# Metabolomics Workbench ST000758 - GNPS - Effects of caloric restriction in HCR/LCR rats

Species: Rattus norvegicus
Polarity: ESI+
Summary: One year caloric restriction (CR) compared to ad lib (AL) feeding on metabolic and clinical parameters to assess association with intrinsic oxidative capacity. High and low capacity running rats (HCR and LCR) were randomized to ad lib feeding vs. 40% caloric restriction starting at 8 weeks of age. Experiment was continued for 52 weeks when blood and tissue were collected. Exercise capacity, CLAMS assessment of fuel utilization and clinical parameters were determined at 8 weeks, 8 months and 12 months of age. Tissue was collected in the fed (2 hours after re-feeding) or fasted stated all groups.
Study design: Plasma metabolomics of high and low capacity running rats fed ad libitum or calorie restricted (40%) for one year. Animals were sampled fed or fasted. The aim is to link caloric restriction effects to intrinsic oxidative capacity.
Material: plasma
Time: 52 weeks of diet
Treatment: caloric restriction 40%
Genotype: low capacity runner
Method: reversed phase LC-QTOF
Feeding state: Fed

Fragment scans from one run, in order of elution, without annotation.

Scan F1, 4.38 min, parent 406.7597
86.098: 5
125.002: 4
163.015: 8
184.066: 3
245.088: 5
278.120: 3
295.192: 7
313.202: 9
317.179: 100
333.176: 4
335.193: 50
389.356: 11
397.750: 22
406.760: 51

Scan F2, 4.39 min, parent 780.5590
184.073: 6
383.329: 1
573.483: 1
579.498: 1
597.502: 12
721.495: 11
745.477: 1
745.529: 1
756.530: 1
756.561: 2
762.540: 3
780.563: 100

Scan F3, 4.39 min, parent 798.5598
149.023: 4
184.073: 19
391.284: 25
615.482: 3
739.476: 7
780.551: 100
798.557: 74

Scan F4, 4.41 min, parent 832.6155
184.073: 21
756.551: 100
774.561: 65
782.570: 8
800.580: 8
814.558: 14

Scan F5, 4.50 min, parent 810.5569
184.073: 14
383.334: 2
751.439: 2
757.534: 2
775.570: 3
782.564: 2
792.552: 44
796.538: 1
797.538: 2
800.564: 2
810.555: 100

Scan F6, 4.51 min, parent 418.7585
57.069: 4
86.098: 6
125.001: 4
149.021: 5
164.033: 4
184.072: 10
341.178: 100
341.395: 6
359.185: 27
360.331: 9
383.312: 11
383.337: 9
401.295: 5
401.356: 3
409.753: 5
409.770: 5
418.762: 36

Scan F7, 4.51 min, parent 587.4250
86.098: 3
181.023: 3
205.060: 7
313.210: 4
341.179: 80
342.179: 3
359.188: 25
369.353: 23
370.352: 49
370.377: 11
384.335: 7
409.754: 17
418.257: 5
418.762: 52
419.251: 15
478.328: 100
569.436: 6
570.403: 6

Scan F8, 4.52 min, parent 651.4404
130.029: 13
149.030: 7
198.087: 48
219.171: 43
312.334: 28
313.318: 16
313.335: 16
314.335: 41
338.335: 21
339.329: 5
340.346: 40
369.344: 11
383.328: 100
384.335: 23
416.252: 66
616.435: 14
634.422: 37

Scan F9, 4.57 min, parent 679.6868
59.063: 17
149.127: 4
184.078: 8
293.122: 4
306.316: 4
322.321: 12
323.321: 3
324.327: 11
338.339: 17
339.344: 69
340.348: 99
341.090: 26
341.354: 75
342.095: 12
342.296: 9
342.360: 13
370.350: 7
370.377: 3
380.202: 8
383.331: 11
415.240: 3
450.742: 6
479.749: 5
617.304: 4
661.489: 7
662.458: 6
679.688: 100

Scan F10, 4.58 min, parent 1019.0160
343.349: 4
344.350: 100
681.683: 93
1019.014: 16

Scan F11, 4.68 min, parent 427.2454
88.114: 36
162.973: 5
164.984: 46
171.112: 7
172.098: 7
178.161: 6
178.957: 6
178.999: 88
180.978: 59
194.996: 100
196.975: 10
197.009: 7
205.013: 10
210.991: 11
222.796: 6
227.181: 18
245.060: 7
247.064: 47
261.078: 25
263.057: 16
265.076: 19
279.052: 16
323.013: 21
329.147: 5
367.090: 8
391.386: 8
392.363: 23
410.420: 9

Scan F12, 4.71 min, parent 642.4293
369.351: 5
385.295: 3
453.123: 4
505.354: 5
509.183: 6
512.195: 10
513.195: 11
568.251: 5
569.257: 14
621.309: 6
624.322: 3
625.320: 100
625.406: 8
642.433: 5

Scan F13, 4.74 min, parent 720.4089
100.112: 6
184.072: 7
185.079: 1
325.082: 1
368.084: 1
509.180: 1
579.531: 1
618.373: 1
621.307: 7
660.253: 1
678.272: 2
685.510: 1
720.412: 100

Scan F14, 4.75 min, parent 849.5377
184.071: 18
219.172: 15
322.107: 3
466.228: 3
534.189: 8
590.248: 4
622.309: 5
646.296: 4
814.502: 8
831.572: 100

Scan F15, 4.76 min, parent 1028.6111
509.181: 4
565.245: 8
621.308: 100
638.334: 38
1028.615: 12

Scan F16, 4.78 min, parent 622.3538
215.142: 5
216.145: 4
223.051: 19
224.055: 10
271.205: 9
272.208: 12
279.114: 16
280.117: 13
335.177: 13
336.180: 17
397.059: 5
398.062: 5
433.153: 6
434.157: 8
453.122: 18
454.126: 29
509.184: 38
510.188: 100
565.248: 13
566.250: 76
620.319: 4

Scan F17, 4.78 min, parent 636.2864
223.057: 17
224.060: 18
279.120: 37
280.123: 8
297.132: 11
335.180: 17
337.156: 31
339.202: 8
369.357: 34
378.093: 9
383.327: 9
384.337: 9
398.053: 9
433.166: 13
434.154: 19
453.119: 22
454.124: 46
509.177: 36
510.182: 22
510.199: 11
601.395: 15
619.292: 100
619.442: 23
619.476: 25
621.287: 8
621.313: 53
622.290: 15
622.315: 15

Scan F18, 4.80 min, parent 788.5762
184.073: 22
770.568: 100
788.577: 62

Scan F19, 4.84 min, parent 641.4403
511.190: 10
512.193: 15
567.253: 5
568.256: 14
623.315: 3
624.318: 100

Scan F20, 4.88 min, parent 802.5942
184.073: 18
369.350: 4
784.582: 100
802.590: 42

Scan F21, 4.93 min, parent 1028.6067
391.284: 18
509.187: 3
565.247: 7
621.310: 100
638.335: 38
1028.611: 27

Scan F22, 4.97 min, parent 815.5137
184.072: 22
185.075: 3
195.035: 6
219.173: 90
353.228: 4
362.169: 7
369.352: 5
370.355: 4
580.336: 16
755.443: 4
755.492: 4
780.545: 14
797.583: 100
798.503: 55
806.554: 3

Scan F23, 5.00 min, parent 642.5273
105.070: 13
385.295: 6
505.350: 7
589.479: 6
625.409: 100
642.527: 6

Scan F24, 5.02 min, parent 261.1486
54.993: 7
56.964: 5
98.976: 100
99.980: 30
116.985: 13
140.000: 21
140.990: 11
141.005: 19
141.040: 19
158.997: 59
159.032: 15
159.051: 11
159.999: 18
160.035: 16
178.009: 4
201.055: 11
201.066: 21
201.098: 26
220.024: 7
220.060: 4
226.188: 25

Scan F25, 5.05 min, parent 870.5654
149.022: 12
167.033: 4
184.072: 8
261.150: 4
279.159: 6
391.284: 100
408.315: 5
445.363: 14
463.375: 24
480.401: 16
687.491: 7
794.576: 7
811.485: 11
812.576: 6
834.598: 4
838.558: 3
852.602: 12

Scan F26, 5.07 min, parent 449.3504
59.063: 100
408.376: 6

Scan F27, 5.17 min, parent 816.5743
184.072: 10
369.351: 4
426.435: 1
431.172: 1
749.532: 1
756.428: 1
756.546: 10
757.532: 1
758.424: 1
763.510: 1
771.511: 1
781.507: 2
781.552: 2
781.584: 1
798.591: 16
813.974: 1
816.566: 100

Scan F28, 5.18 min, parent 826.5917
184.073: 19
808.582: 100
826.590: 56

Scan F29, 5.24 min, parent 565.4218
383.330: 100
565.427: 21

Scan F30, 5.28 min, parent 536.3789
73.045: 12
221.084: 30
265.023: 17
281.050: 100
281.071: 17
299.054: 24
367.355: 20
369.346: 39
370.263: 39
383.326: 10
415.037: 28
501.401: 8

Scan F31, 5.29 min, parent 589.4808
161.129: 6
205.089: 6
229.197: 2
249.152: 7
335.263: 12
368.327: 6
368.338: 2
369.357: 17
370.362: 14
386.357: 2
470.342: 7
571.471: 9
589.473: 100

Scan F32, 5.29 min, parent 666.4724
147.116: 4
171.102: 7
293.212: 18
313.271: 10
339.290: 26
367.246: 15
369.335: 7
369.353: 28
461.371: 3
493.376: 4
593.292: 11
621.315: 8
631.495: 100
631.536: 6
649.335: 13
649.496: 13
649.521: 5
666.472: 92

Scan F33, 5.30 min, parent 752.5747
184.074: 25
293.216: 7
331.183: 7
333.198: 7
367.336: 35
368.331: 8
369.350: 62
370.356: 12
371.365: 14
383.331: 100
384.337: 72
418.963: 8
423.314: 22
436.886: 6
479.294: 7
493.384: 7
593.393: 19
605.459: 11
605.477: 7
681.531: 34
692.461: 14
699.496: 12
699.522: 30
717.502: 21
717.542: 25
717.576: 8
734.549: 24
735.540: 72

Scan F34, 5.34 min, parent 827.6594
184.073: 19
809.588: 100

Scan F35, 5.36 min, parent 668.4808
159.081: 12
163.114: 3
215.142: 5
229.142: 4
231.079: 5
253.118: 6
309.189: 6
339.288: 8
367.322: 4
369.349: 10
493.385: 12
533.416: 23
539.256: 15
595.315: 100
615.499: 15
633.502: 13
633.527: 3
650.464: 7
651.379: 91
668.489: 49

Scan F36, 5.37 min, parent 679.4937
59.063: 15
340.356: 55
369.348: 4
370.353: 2
621.340: 8
621.368: 2
677.177: 4
679.486: 100

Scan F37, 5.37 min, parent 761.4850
163.112: 3
179.108: 5
219.174: 100
519.205: 4
520.203: 5
576.268: 5
632.327: 42
688.393: 53
703.548: 5
703.578: 3
744.455: 26
761.482: 75

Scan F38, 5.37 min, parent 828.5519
184.073: 20
810.592: 100

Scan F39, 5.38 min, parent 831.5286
184.072: 2
219.174: 7
350.169: 3
568.332: 5
702.367: 2
786.502: 50
813.606: 13
831.527: 100

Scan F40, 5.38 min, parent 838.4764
184.073: 9
369.350: 1
431.349: 14
778.484: 2
779.473: 1
803.569: 2
806.568: 2
808.562: 1
817.961: 1
820.589: 29
820.658: 1
821.537: 1
827.596: 1
838.480: 100

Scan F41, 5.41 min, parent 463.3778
137.061: 11
150.049: 6
177.088: 22
191.105: 8
193.123: 3
341.023: 21
341.174: 33
342.022: 15
342.188: 11
359.186: 9
359.198: 6
360.198: 3
377.210: 3
399.356: 3
417.382: 9
428.354: 12
433.278: 17
445.371: 66
445.388: 10
463.383: 100

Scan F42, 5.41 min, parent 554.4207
135.115: 3
147.118: 7
161.133: 5
168.065: 9
186.073: 6
207.211: 3
257.225: 4
355.069: 6
357.064: 8
369.350: 100
370.349: 7
371.107: 8
373.103: 5
519.398: 4
519.492: 4
536.416: 27
536.484: 5
554.426: 61

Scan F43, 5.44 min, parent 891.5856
217.157: 3
219.173: 16
260.164: 1
346.176: 4
362.168: 2
363.179: 1
525.306: 1
552.409: 1
564.345: 9
580.340: 2
581.343: 2
613.521: 2
614.523: 10
686.389: 1
688.383: 1
742.450: 3
743.438: 2
743.452: 3
743.484: 1
787.486: 1
799.513: 27
803.534: 2
804.557: 8
831.522: 1
832.484: 2
860.582: 2
874.559: 4
891.583: 100

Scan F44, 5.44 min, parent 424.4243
59.063: 73
88.116: 5
89.058: 6
107.087: 5
123.129: 6
133.079: 9
149.020: 20
151.092: 6
154.121: 6
239.147: 61
355.253: 26
364.262: 100
366.377: 24
407.334: 62
418.213: 16
424.426: 67

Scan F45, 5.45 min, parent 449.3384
59.063: 55
149.023: 4
151.076: 3
167.072: 8
168.075: 6
350.340: 4
414.346: 3
431.370: 5
432.358: 100
449.337: 82

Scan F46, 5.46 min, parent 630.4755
147.118: 6
161.133: 4
219.219: 3
367.338: 8
369.350: 100
370.361: 4
612.462: 7
613.468: 12
630.469: 73

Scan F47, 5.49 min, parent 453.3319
88.112: 1
102.130: 1
187.035: 23
435.379: 2
453.333: 100

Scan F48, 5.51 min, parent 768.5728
147.115: 2
161.131: 2
184.070: 3
287.277: 2
347.185: 5
365.193: 5
367.333: 12
369.349: 51
383.202: 4
383.332: 27
384.335: 2
467.378: 3
589.481: 2
715.529: 7
733.521: 6
733.545: 6
750.520: 2
750.557: 3
751.551: 9
766.106: 2
768.563: 100

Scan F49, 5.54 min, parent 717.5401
184.071: 9
340.291: 2
349.170: 2
367.338: 2
369.350: 8
370.360: 4
381.318: 1
383.332: 42
384.338: 2
385.350: 2
657.398: 2
657.456: 2
664.491: 4
675.408: 2
681.513: 3
682.353: 3
699.526: 9
699.555: 5
717.534: 100

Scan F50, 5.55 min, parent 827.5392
184.073: 19
809.585: 100

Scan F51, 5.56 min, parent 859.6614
184.073: 10
301.142: 1
413.264: 24
469.326: 4
469.355: 3
799.522: 1
841.556: 2
841.588: 1
841.616: 1
856.911: 1
859.656: 100
